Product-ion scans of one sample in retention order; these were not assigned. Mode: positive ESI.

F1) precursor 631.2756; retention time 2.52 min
84.0460; 15
102.0558; 13
110.0737; 13
129.1053; 24
144.0819; 14
145.0545; 14
166.0524; 39
168.0000; 14
172.0808; 14
199.1055; 29
216.1036; 13
222.1313; 13
235.1176; 14
240.1322; 32
244.1392; 14
263.1068; 100
264.1030; 29
265.1063; 13
268.1288; 14
276.1831; 13
304.1109; 13
329.0927; 16
333.1550; 15
348.1672; 14
351.1667; 15
366.7713; 15
369.1816; 17
374.1382; 14
383.1378; 17
386.1976; 16
419.0845; 13
447.3196; 13
465.1826; 14
466.2658; 15
508.5126; 17
631.2817; 66

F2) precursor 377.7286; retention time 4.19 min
110.0750; 13
111.0142; 7
122.0624; 7
140.0867; 7
165.0984; 8
167.1200; 10
169.1343; 43
169.1770; 7
170.1013; 7
183.1493; 11
184.1409; 17
195.1484; 8
197.1279; 100
198.1347; 21
199.1435; 8
210.1039; 7
216.2220; 7
223.1429; 8
227.1471; 7
233.1326; 12
251.7625; 7
263.1381; 39
268.2010; 12
272.1247; 7
294.1099; 7
294.1823; 16
296.1590; 7
296.1973; 76
297.2016; 17
345.6637; 9
346.1494; 11
357.3077; 7
360.1947; 13
364.1984; 9
367.2702; 18
368.2652; 8

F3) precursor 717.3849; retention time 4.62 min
86.0970; 14
169.1353; 33
170.1323; 16
200.1466; 28
227.1098; 17
228.1305; 23
230.1169; 18
244.1324; 22
244.2739; 14
245.1126; 100
246.1149; 20
282.1501; 18
300.1443; 13
336.1841; 16
340.1285; 13
344.1827; 34
345.1809; 15
356.1548; 21
360.2013; 26
376.9991; 17
384.2980; 14
409.1980; 22
414.7168; 14
424.7396; 16
426.1132; 17
436.2221; 13
440.2596; 20
508.2734; 14
509.2718; 17
560.2979; 14
579.3596; 13
583.3248; 43
607.3440; 17
625.2253; 14
712.7097; 14
717.3875; 15

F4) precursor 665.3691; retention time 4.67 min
201.1364; 18
202.1159; 18
229.1561; 25
233.1330; 18
234.8439; 17
245.1131; 100
252.1252; 17
261.1253; 31
279.1344; 18
292.1800; 17
337.1910; 18
339.6888; 20
343.2061; 23
360.1960; 43
361.1847; 18
362.8641; 19
366.2155; 18
376.1931; 22
376.6863; 23
377.1836; 21
381.2086; 21
388.1737; 17
412.2592; 18
425.2083; 36
426.6921; 18
473.2682; 43
474.2813; 23
487.2533; 21
504.7718; 20
523.8186; 22
550.3713; 20
558.9859; 17
560.3168; 18
583.3194; 28
603.3162; 20
603.8192; 17

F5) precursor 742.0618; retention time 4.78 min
86.1010; 18
88.0450; 16
120.0823; 21
132.1001; 18
136.8231; 18
198.2087; 17
199.0913; 25
200.1395; 100
201.1366; 32
215.1350; 16
228.1328; 90
229.1543; 24
231.1502; 19
246.0909; 17
323.1464; 19
325.1881; 28
326.1695; 19
344.1833; 30
345.1853; 18
347.1399; 18
351.1665; 18
360.1903; 17
361.1984; 25
369.1913; 18
467.2625; 17
473.2762; 35
474.7424; 29
511.2307; 16
527.2523; 17
528.3085; 18
556.7206; 20
630.9973; 17
666.0229; 23
666.3474; 33
667.0062; 17
685.8720; 18

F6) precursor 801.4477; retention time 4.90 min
135.0019; 15
166.0804; 13
213.0848; 12
221.1248; 14
229.1121; 15
229.1537; 12
245.1347; 12
259.0594; 18
261.0598; 17
263.1402; 23
308.1980; 17
330.1712; 16
342.1769; 12
346.1599; 15
360.1926; 100
361.1951; 65
362.1969; 18
370.6948; 16
418.2337; 14
459.2632; 19
474.3245; 13
496.2993; 13
501.2310; 15
517.2977; 16
519.3002; 15
524.2790; 15
531.0216; 13
537.3022; 31
541.2908; 13
563.6289; 15
667.2491; 17
732.8622; 15
740.3238; 13
740.8864; 18
788.4583; 13
797.8695; 16

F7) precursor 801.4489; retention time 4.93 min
50.0406; 13
107.9670; 14
115.0444; 13
136.0760; 18
244.1219; 19
277.1256; 16
295.2327; 15
360.1918; 100
361.1986; 34
373.1838; 14
378.0421; 15
417.7346; 14
421.1591; 13
459.2609; 37
467.2990; 21
467.7718; 15
474.2725; 14
482.0633; 18
488.1321; 16
496.3055; 16
530.2672; 16
558.3473; 14
561.7675; 18
562.3283; 16
565.3588; 16
568.7387; 15
594.8712; 14
600.3515; 14
609.6471; 13
613.8801; 19
654.6732; 13
679.1860; 13
705.7645; 15
737.2833; 19
744.3605; 14
797.4389; 13

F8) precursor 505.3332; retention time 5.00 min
77.9481; 8
110.0736; 8
138.9221; 9
141.1191; 8
149.0076; 9
209.0506; 13
209.1208; 9
229.0553; 10
233.0712; 9
234.0769; 8
246.0763; 9
249.0979; 9
267.8555; 9
277.0989; 12
291.0598; 12
313.1418; 8
316.2239; 9
321.0748; 9
334.1644; 8
344.6605; 10
354.0011; 8
359.2568; 9
376.0231; 9
376.8446; 8
379.0165; 9
381.1714; 8
407.4580; 8
409.2416; 11
413.3013; 10
414.8708; 8
447.2902; 8
466.3366; 8
466.9421; 9
487.3017; 8
496.6051; 8
505.3344; 100

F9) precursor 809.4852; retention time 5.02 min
110.0736; 11
131.0016; 12
135.0044; 14
136.0713; 14
175.1341; 13
184.2280; 12
242.9584; 14
244.1187; 12
312.2032; 16
316.1320; 11
322.8297; 11
324.1777; 11
353.1226; 13
353.2384; 16
360.1893; 38
376.2190; 22
379.1442; 15
428.2416; 13
455.2715; 11
473.2722; 100
474.2777; 28
474.3270; 13
518.7575; 13
572.3454; 13
573.3415; 23
574.8514; 16
575.2875; 15
595.2573; 16
599.5817; 12
622.8616; 12
638.3466; 12
638.5676; 12
666.9883; 17
696.4158; 12
720.1911; 12
788.4762; 11

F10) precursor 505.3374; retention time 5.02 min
86.0995; 14
117.0272; 10
121.0985; 13
147.0147; 10
164.9324; 10
176.1009; 12
189.0129; 14
197.0748; 10
208.0974; 10
229.1546; 11
231.1571; 11
240.1006; 12
240.2085; 15
252.0621; 13
255.0789; 12
257.0671; 10
259.1494; 14
260.1214; 12
262.0858; 10
274.0892; 11
276.2987; 10
278.0063; 10
292.0984; 10
309.9943; 11
322.1800; 11
353.2197; 10
360.0107; 11
369.2041; 12
373.2181; 11
389.1574; 10
409.0928; 11
413.2729; 15
481.7880; 11
487.2358; 10
500.5021; 11
505.3362; 100

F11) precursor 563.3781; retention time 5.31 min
103.0604; 12
131.0013; 13
144.0794; 11
149.0090; 11
172.1453; 13
186.0051; 15
201.1225; 13
201.1422; 17
223.1044; 11
229.1667; 13
233.1988; 16
236.0673; 11
242.1134; 10
259.1816; 14
264.1271; 11
269.1129; 10
300.0547; 13
302.1831; 11
306.9290; 10
308.2155; 11
330.1430; 12
350.1071; 13
358.9970; 15
372.9687; 11
375.0563; 14
389.3538; 13
422.9515; 10
424.0970; 14
425.7648; 14
473.4210; 11
490.2642; 11
491.0083; 14
516.2119; 12
530.1664; 13
545.0076; 11
563.3798; 100

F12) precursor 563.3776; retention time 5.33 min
129.0997; 11
131.0005; 10
166.0706; 10
167.0275; 17
170.9763; 11
195.7989; 12
199.9826; 13
205.9210; 11
214.1516; 14
229.1548; 10
232.0407; 10
232.1225; 10
246.0827; 11
262.0925; 10
263.1331; 9
267.2509; 10
306.9395; 10
322.9693; 10
339.1947; 15
341.1562; 12
366.9886; 14
377.1421; 11
383.1147; 10
396.9256; 10
406.9208; 12
409.1736; 12
417.9298; 10
419.8787; 12
434.1698; 11
442.0046; 13
469.1444; 11
471.1962; 10
496.2954; 11
553.2484; 11
561.5462; 10
563.3759; 100

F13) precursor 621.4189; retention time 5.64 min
138.0497; 9
151.0067; 9
155.0728; 18
157.0684; 12
158.0515; 10
175.1527; 11
196.1106; 9
202.1023; 10
205.1287; 11
238.0784; 11
241.1185; 11
244.1314; 9
259.1113; 10
264.0013; 10
315.2034; 9
320.0679; 10
320.1461; 11
322.6801; 12
392.9320; 15
396.0826; 9
402.8134; 10
411.9974; 10
412.0620; 10
433.1764; 10
436.9413; 10
438.0515; 10
456.8428; 14
461.2126; 20
468.3135; 10
473.1016; 11
526.5021; 10
540.0211; 11
558.2302; 12
564.4000; 10
570.5325; 9
621.4206; 100

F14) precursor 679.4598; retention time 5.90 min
131.0086; 8
132.0756; 9
135.0830; 12
140.1127; 11
175.0342; 9
226.9662; 9
251.9645; 11
254.1402; 9
256.8506; 10
266.1470; 8
267.0818; 9
267.9663; 15
312.0033; 13
332.8395; 10
364.1530; 8
430.8665; 11
435.1852; 10
453.1324; 12
457.1316; 16
459.6982; 13
464.1715; 8
466.0579; 12
475.0532; 10
478.2649; 11
488.0132; 10
489.0634; 12
524.9157; 8
527.3004; 12
532.7558; 9
548.1727; 14
553.0005; 9
588.1639; 9
610.0394; 9
641.0023; 9
660.9955; 10
679.4560; 100

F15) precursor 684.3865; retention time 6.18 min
115.0889; 7
122.1001; 8
179.9172; 7
185.0813; 5
192.1356; 5
227.0226; 7
230.1122; 9
239.1986; 9
253.8512; 6
267.1137; 6
270.1858; 100
271.1892; 12
272.1635; 5
272.1997; 42
272.2422; 6
273.2061; 22
288.9265; 6
295.9190; 8
340.0584; 7
377.0215; 5
423.2654; 7
437.1933; 25
438.2054; 13
439.2035; 7
444.0956; 6
457.2070; 6
457.7895; 5
461.1943; 6
461.7366; 5
478.2941; 6
511.1645; 4
512.9453; 5
513.1800; 6
520.1838; 5
533.2639; 6
642.9596; 5

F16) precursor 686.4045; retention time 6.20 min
68.0928; 4
162.9366; 5
185.0867; 5
210.8649; 4
239.2447; 4
266.1561; 5
268.1284; 5
270.1504; 5
270.1830; 61
270.7257; 4
271.1904; 16
272.1439; 5
272.2005; 100
273.2018; 36
274.2039; 9
294.1810; 5
294.8564; 4
339.0218; 4
340.0291; 5
341.0746; 4
357.0102; 5
366.2036; 4
391.1908; 6
422.9465; 4
437.1951; 16
438.1972; 8
438.2709; 4
444.1166; 5
453.5249; 4
529.8723; 5
560.0619; 5
585.2975; 4
595.8385; 6
599.0114; 5
618.9870; 5
683.3130; 4

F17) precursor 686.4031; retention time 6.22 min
52.9807; 4
121.8612; 4
149.0199; 4
197.1254; 5
224.1332; 4
229.9592; 4
245.0735; 4
245.1358; 5
245.9644; 5
270.1857; 33
271.1884; 12
272.0497; 4
272.1360; 5
272.2010; 100
272.7518; 4
273.2044; 32
274.2037; 6
281.2546; 4
288.2926; 5
323.9384; 5
335.0376; 4
389.0052; 5
395.1062; 4
430.9329; 4
437.1995; 5
453.1539; 6
465.0675; 4
481.8369; 4
504.7860; 5
539.0375; 5
549.4865; 6
571.1787; 5
600.2206; 4
607.3768; 4
645.1664; 5
683.3376; 4

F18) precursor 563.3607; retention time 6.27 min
50.9929; 5
113.0828; 5
133.0301; 5
137.0123; 4
177.0892; 6
197.0640; 4
209.0595; 5
260.1204; 4
272.2020; 5
291.1389; 5
291.1969; 5
292.1671; 47
293.1733; 6
294.1838; 100
295.1850; 21
295.7285; 5
302.8611; 4
306.1566; 4
310.1795; 5
310.2363; 4
310.9791; 5
312.1965; 6
313.1988; 4
321.1715; 5
328.2209; 4
342.0824; 5
348.9999; 4
372.0483; 4
373.6761; 6
393.0856; 5
394.8454; 4
395.2721; 4
430.2440; 5
457.3615; 5
522.9595; 5
563.3664; 4

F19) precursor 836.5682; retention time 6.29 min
74.1024; 2
108.9172; 2
125.9191; 2
153.1370; 2
158.8348; 2
208.8152; 2
213.0854; 2
215.2499; 2
221.2822; 2
221.9510; 3
228.1689; 2
264.0078; 2
267.1210; 2
292.1665; 19
292.2079; 2
293.1712; 4
294.1833; 100
295.1870; 21
312.1906; 4
313.2071; 2
352.9513; 2
361.1135; 2
403.1283; 2
425.7652; 2
426.7684; 3
427.2698; 3
454.8905; 2
533.0636; 2
562.8616; 2
563.3625; 4
565.3742; 6
652.9250; 3
698.9950; 2
745.0826; 2
747.0754; 2
793.0221; 2

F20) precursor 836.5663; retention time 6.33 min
104.0558; 7
107.0498; 7
114.0785; 9
124.0854; 9
125.1372; 9
127.0189; 7
149.0101; 9
182.8949; 11
235.1031; 9
256.9526; 8
279.1413; 12
292.1651; 24
292.7173; 7
293.1659; 8
294.0930; 7
294.1807; 100
295.1873; 23
296.1926; 9
312.1965; 8
335.2157; 7
343.1676; 7
356.3507; 7
407.1895; 8
548.0750; 7
561.3671; 8
565.3708; 14
565.6804; 10
566.3812; 11
566.8583; 9
611.2626; 7
618.3259; 9
625.3403; 7
642.8301; 9
661.0007; 8
685.8388; 8
705.1890; 8

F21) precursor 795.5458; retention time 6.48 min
123.1175; 14
129.0728; 16
136.8774; 10
157.1258; 12
198.9719; 11
229.1250; 12
239.2364; 11
244.1254; 10
248.0891; 17
262.0542; 10
305.0274; 17
318.1435; 14
346.1501; 13
414.2686; 10
431.2220; 9
449.2271; 12
466.1487; 17
484.5244; 13
512.2366; 10
516.2081; 9
525.0394; 9
549.3889; 9
573.0190; 9
593.0900; 8
598.9990; 13
617.6843; 16
631.2258; 10
674.2999; 12
682.9949; 8
689.0869; 9
699.2898; 10
700.2627; 10
737.1224; 11
764.0696; 10
788.5728; 8
795.5451; 100

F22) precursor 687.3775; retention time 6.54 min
120.0856; 4
173.0802; 4
203.1884; 4
239.2398; 4
271.0271; 3
284.2659; 3
305.0648; 4
316.8356; 3
317.1366; 10
335.1493; 34
336.1548; 4
353.1633; 22
354.1643; 3
357.2774; 3
360.1879; 4
365.1738; 4
370.9326; 4
373.0298; 3
383.2543; 3
391.3486; 4
393.1913; 3
406.2068; 4
409.1894; 100
410.1918; 29
410.2612; 6
411.1915; 3
413.2010; 6
413.2620; 3
415.1744; 4
437.1817; 3
539.2766; 4
549.4832; 3
552.0560; 3
595.3245; 8
595.4512; 4
596.3322; 3

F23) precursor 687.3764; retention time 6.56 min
120.9606; 6
134.8795; 4
143.0834; 5
168.0281; 4
233.1893; 4
291.1679; 4
301.1813; 5
317.1401; 10
318.1430; 5
323.1667; 4
334.7747; 5
335.1513; 17
336.1537; 5
337.1574; 4
351.8681; 6
353.1631; 20
381.9744; 5
388.1458; 4
389.1491; 4
408.2162; 4
409.1880; 100
410.1922; 29
410.2660; 7
411.2028; 5
412.7634; 4
417.0922; 4
425.2269; 4
442.1750; 5
547.4691; 4
549.4876; 7
593.1487; 4
595.3245; 8
596.3362; 7
597.1642; 5
597.3780; 4
648.1168; 4

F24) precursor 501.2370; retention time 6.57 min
115.0869; 8
127.8737; 16
130.0862; 12
135.8231; 12
151.0087; 15
164.1341; 10
171.0851; 10
242.0820; 12
251.9104; 8
255.1294; 9
271.0858; 14
277.0324; 11
283.8066; 11
287.0106; 13
291.1103; 10
295.1024; 17
296.1175; 8
298.1084; 13
301.1778; 10
302.1757; 9
317.1390; 35
318.1389; 9
319.1366; 10
323.1597; 12
324.0520; 8
335.1524; 100
335.1918; 10
336.1555; 13
339.1341; 9
353.1652; 39
354.1660; 19
371.1723; 10
409.1859; 43
410.1973; 17
427.1886; 9
459.3606; 8

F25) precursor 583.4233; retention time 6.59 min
95.0453; 4
136.0852; 5
155.0071; 5
158.9623; 4
168.8771; 4
173.0854; 4
176.0587; 4
179.1929; 7
193.0794; 4
249.2892; 5
276.1367; 3
279.9121; 3
284.2000; 12
285.2021; 8
285.9409; 3
286.1628; 4
286.2167; 79
286.2830; 5
287.2178; 20
296.1890; 3
298.2165; 100
299.2192; 33
300.2251; 5
306.1770; 4
328.8077; 4
329.1214; 4
354.1730; 4
356.0911; 4
391.1167; 3
397.1272; 4
408.0319; 4
415.9282; 3
428.1552; 4
470.2038; 3
472.3140; 4
493.0143; 3

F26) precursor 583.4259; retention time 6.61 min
120.0835; 7
145.8193; 4
184.0770; 7
202.1641; 5
233.1894; 5
242.2278; 5
250.1595; 5
263.1587; 5
265.1554; 4
283.1611; 4
284.2033; 14
285.2556; 5
286.2166; 70
287.2262; 12
295.1199; 5
298.2170; 100
299.2187; 19
299.2597; 4
300.2249; 6
301.1812; 5
304.9574; 5
305.1657; 5
307.1623; 5
309.9489; 5
346.7007; 6
353.1488; 5
355.1016; 5
360.1768; 5
368.3759; 5
393.1205; 5
407.2495; 4
408.1486; 5
420.1147; 5
446.8447; 4
485.1626; 4
537.2202; 4

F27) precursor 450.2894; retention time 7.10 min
133.0413; 10
133.0636; 11
149.0925; 13
153.1096; 10
155.0318; 10
159.1126; 9
163.1221; 15
164.8711; 10
178.0929; 11
185.9751; 10
228.9770; 10
239.0145; 9
253.1173; 13
259.1397; 10
268.9401; 13
279.0945; 10
282.0046; 10
299.2664; 9
308.2222; 12
314.8325; 10
324.9153; 13
326.9574; 9
336.1696; 15
340.8805; 10
344.1180; 10
344.9519; 11
377.0683; 10
389.2475; 12
392.1395; 11
393.2661; 10
406.2244; 14
407.2398; 11
422.2534; 9
437.1942; 9
447.2941; 13
450.2904; 100

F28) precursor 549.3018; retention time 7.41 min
82.0714; 6
85.0294; 9
104.9939; 13
116.9951; 6
148.9714; 7
149.0205; 8
164.9301; 6
182.1296; 7
188.0687; 5
210.1214; 6
215.1099; 6
233.1122; 19
234.1209; 6
239.9408; 8
242.2775; 6
244.8961; 7
249.1296; 6
258.2289; 5
271.0766; 9
285.0747; 6
293.0373; 9
341.0352; 5
364.1874; 7
367.9643; 5
379.1705; 100
380.1729; 21
380.2371; 9
381.1767; 12
397.1912; 6
405.3225; 6
419.8300; 6
455.1576; 7
474.1180; 5
491.2686; 5
492.2826; 5
505.9210; 7

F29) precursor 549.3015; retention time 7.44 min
86.0977; 8
95.0841; 9
104.9927; 8
147.0823; 8
149.0999; 7
175.0342; 6
177.0732; 7
178.0930; 8
203.1207; 10
211.1455; 7
215.1067; 12
216.1519; 7
222.0042; 10
222.9115; 8
233.1107; 7
234.1105; 11
242.2774; 9
254.1655; 11
259.1528; 8
297.0904; 8
305.1268; 8
313.2757; 8
316.1181; 6
340.2205; 8
341.2003; 12
341.2553; 9
379.1685; 100
380.1790; 16
381.1718; 7
390.2762; 10
420.2005; 7
429.7321; 9
442.3347; 8
475.2042; 8
527.3187; 7
547.2888; 6

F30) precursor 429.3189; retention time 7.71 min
82.9452; 6
84.0806; 5
91.0534; 4
98.9846; 5
113.0932; 3
119.0813; 5
121.0985; 5
127.8783; 6
132.1006; 5
138.0378; 4
149.0221; 6
157.0831; 6
173.1299; 3
175.0394; 4
181.0258; 6
210.9547; 6
235.1334; 5
244.9394; 5
250.9335; 5
252.1158; 5
285.9578; 4
288.9879; 7
293.2207; 4
302.1795; 4
317.1402; 6
324.2672; 4
324.3459; 3
325.3285; 4
355.2177; 3
358.2289; 5
367.1482; 4
371.1620; 4
373.2231; 10
374.2289; 4
424.0968; 4
429.3206; 100

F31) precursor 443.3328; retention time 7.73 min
95.9038; 9
102.0900; 14
105.0659; 14
138.0752; 9
153.0876; 10
160.0092; 10
162.1335; 11
163.1476; 10
164.9886; 11
165.0874; 24
166.0909; 12
180.0615; 12
181.1201; 19
184.0365; 8
193.0850; 10
207.1207; 11
210.0376; 10
237.1282; 11
240.9022; 9
280.9709; 10
283.2610; 8
300.2957; 11
317.0977; 11
323.2371; 11
325.2094; 16
334.2153; 12
340.3249; 20
367.0835; 13
371.1855; 12
388.2482; 9
399.2459; 13
405.2100; 12
424.3875; 8
440.4175; 17
441.4232; 9
443.3344; 100

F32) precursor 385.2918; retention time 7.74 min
82.9416; 6
102.0939; 7
106.9962; 7
120.9629; 6
135.0945; 7
146.1170; 8
153.1318; 3
158.0938; 5
167.0273; 6
175.1156; 6
179.0997; 8
191.1039; 4
193.1181; 6
226.9600; 4
229.1033; 7
239.2758; 7
262.1019; 7
284.2558; 4
310.1692; 3
313.2296; 3
324.3265; 35
325.3337; 7
328.0727; 4
329.2007; 4
331.1042; 6
341.3321; 5
348.2903; 4
383.2115; 7
385.2917; 100

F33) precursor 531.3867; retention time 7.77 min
122.1114; 7
124.0034; 9
128.9507; 10
132.1021; 17
156.9487; 10
174.1306; 8
183.1504; 8
194.1389; 10
202.0822; 10
234.1469; 8
245.1386; 11
254.8918; 7
262.1440; 7
280.1652; 9
294.0418; 10
317.2076; 7
329.1000; 9
332.0855; 7
333.7141; 12
352.2194; 8
365.1855; 7
395.9557; 11
410.2679; 7
411.2550; 7
414.3125; 9
420.3064; 8
430.9778; 8
434.5177; 7
435.4464; 7
457.2038; 9
463.2382; 12
472.1891; 10
474.2865; 11
479.2260; 9
479.8703; 10
531.3879; 100

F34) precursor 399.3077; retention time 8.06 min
90.9737; 14
109.1062; 13
110.0218; 9
120.1360; 10
158.1167; 8
160.0750; 11
184.9874; 15
193.0495; 7
194.0119; 10
245.0239; 12
265.9918; 10
285.1186; 8
296.3033; 15
299.0850; 8
355.2148; 8
366.4105; 8
373.2036; 5
397.2425; 10
399.3091; 100

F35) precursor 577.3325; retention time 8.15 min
89.8959; 10
96.9951; 12
104.9932; 15
116.9907; 9
118.0833; 9
133.0230; 12
151.0529; 12
175.1314; 9
176.1351; 9
177.1153; 9
203.1035; 9
215.0999; 28
233.1084; 20
234.1163; 11
252.8960; 9
261.1473; 9
272.8727; 10
275.1202; 12
277.9731; 9
291.9115; 9
299.1186; 12
305.1447; 9
323.1976; 12
327.7775; 12
379.1713; 100
380.1742; 31
397.1747; 11
407.1957; 22
408.1925; 10
409.2053; 10
419.2104; 9
436.2805; 13
447.2963; 10
464.3462; 9
477.2737; 11
577.3287; 21

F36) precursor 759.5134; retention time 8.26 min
94.0404; 17
129.1013; 18
146.9861; 12
184.0740; 100
184.1662; 13
185.0784; 19
188.9231; 14
195.0038; 69
267.1666; 18
286.8868; 12
301.2650; 15
304.9578; 14
311.1334; 14
314.1105; 12
315.1224; 13
329.1148; 13
331.1447; 14
337.0894; 12
359.8755; 14
403.1963; 13
413.2171; 12
428.9955; 12
444.9647; 15
452.2837; 12
453.2343; 13
468.3228; 19
540.2339; 15
555.3082; 20
557.3760; 13
561.0192; 14
565.5089; 18
571.0599; 12
601.2877; 13
661.0524; 14
681.8937; 14
755.3956; 14

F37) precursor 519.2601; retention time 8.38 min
106.8524; 4
164.9300; 4
173.0778; 5
175.0316; 4
177.0891; 5
179.1186; 5
205.1315; 5
207.0979; 5
250.1156; 5
252.0552; 12
262.1794; 5
284.2092; 6
289.0962; 9
299.2289; 4
307.1017; 5
308.1179; 4
310.8211; 5
331.8864; 4
335.3212; 6
363.1776; 4
364.1736; 9
371.0594; 8
383.7765; 5
390.6808; 4
406.2113; 5
407.1590; 5
408.0886; 5
432.2293; 6
439.3130; 4
450.0992; 6
472.2497; 4
516.3542; 4
517.1654; 4
517.3307; 6
517.3826; 4
519.2608; 100

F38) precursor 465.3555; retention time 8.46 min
80.9533; 9
102.0941; 6
113.0553; 10
128.1075; 13
142.9388; 12
148.9738; 15
184.9494; 9
186.9473; 10
190.9312; 6
199.1373; 11
203.0783; 10
219.1376; 9
226.0449; 9
233.2294; 11
236.9908; 10
251.0158; 9
260.1749; 8
292.0174; 11
299.0676; 9
311.2000; 7
311.2946; 45
312.2980; 7
315.1083; 8
322.8624; 16
353.2311; 23
353.2651; 13
368.3485; 23
368.4069; 8
369.3627; 15
371.6649; 9
383.9286; 10
403.1765; 7
437.9144; 9
463.2943; 7
463.3885; 6
465.3556; 100

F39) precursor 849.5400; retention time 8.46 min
164.0072; 7
184.1150; 7
208.8555; 7
217.1967; 8
301.1166; 8
353.2607; 7
355.2969; 11
358.0865; 9
359.9510; 8
377.2968; 7
378.0733; 7
381.2961; 7
396.8824; 8
407.2781; 7
413.0029; 9
460.7818; 7
465.3489; 14
466.3516; 11
479.3615; 7
516.1176; 8
519.2628; 100
520.2648; 37
521.2581; 12
523.2869; 7
523.3506; 7
524.3197; 7
529.0416; 8
550.4935; 8
577.5200; 8
579.7625; 6
598.8868; 7
599.3637; 7
637.4841; 8
732.5847; 7
734.5122; 7
811.0147; 8

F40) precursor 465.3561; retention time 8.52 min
102.0963; 1
135.0045; 1
153.0704; 1
155.1038; 1
168.9366; 2
172.1583; 2
185.1196; 1
186.9443; 1
223.0628; 1
224.9432; 2
255.2759; 1
286.8090; 2
309.2773; 2
311.2952; 9
311.3504; 2
317.2288; 2
318.6892; 2
320.2135; 1
329.3452; 1
338.2982; 1
353.2303; 10
353.2639; 2
354.2377; 1
359.2042; 1
368.2805; 1
368.3541; 3
368.8301; 1
369.3571; 3
372.9384; 1
408.7393; 1
419.2433; 2
457.7267; 1
459.4466; 1
460.9135; 2
463.1612; 2
465.3559; 100

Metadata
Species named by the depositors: Homo sapiens
Instrument: maXis
Preparation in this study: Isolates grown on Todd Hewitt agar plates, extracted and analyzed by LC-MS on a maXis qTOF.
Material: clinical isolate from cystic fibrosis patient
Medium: Todd Hewitt agar
Project: CF Strains Todd Hewitt Agar
